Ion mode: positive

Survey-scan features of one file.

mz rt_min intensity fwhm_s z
594.599 17.75 8.0e1 11 -
564.549 17.75 6.5e1 6 -
580.582 17.76 7.9e1 15 -
618.597 17.76 7.9e1 28 -
604.574 17.76 6.7e1 4 -
609.609 17.76 5.5e1 6 -
567.564 17.76 5.1e1 9 -
566.571 17.77 7.3e1 13 -
568.586 17.77 6.1e1 10 1
589.542 17.77 5.0e1 10 -
538.536 17.78 6.1e1 6 -
652.658 17.78 5.3e1 5 -
144.984 17.79 4.6e2 15 1
103.959 17.79 1.6e2 15 -
527.856 17.80 1.5e2 4 -
490.821 17.81 7.5e2 2 -
449.796 17.81 4.3e2 2 1
486.827 17.81 3.3e2 3 -
494.817 17.81 3.1e2 2 -
488.830 17.81 1.7e2 3 -
445.802 17.81 1.3e2 3 -
484.831 17.81 7.5e1 3 -
106.090 17.81 7.1e1 3 -
462.831 17.81 6.6e1 3 -
184.988 17.82 3.8e2 3 -
115.968 17.82 1.5e2 2 -
145.961 17.82 1.4e2 2 -
102.510 17.82 9.5e1 2 -
421.804 17.82 8.3e1 4 -
112.018 17.83 4.8e2 3 -
243.889 17.83 1.3e2 4 -
284.913 17.83 7.5e1 4 -
139.929 17.83 5.1e1 3 -
270.888 17.83 7.9e1 4 -
282.917 17.84 1.3e2 6 -
165.990 17.84 6.6e1 6 -
241.888 17.85 4.2e2 7 -
154.973 17.85 5.7e1 5 -
111.986 17.86 9.3e1 6 -
213.895 17.87 8.8e1 6 -
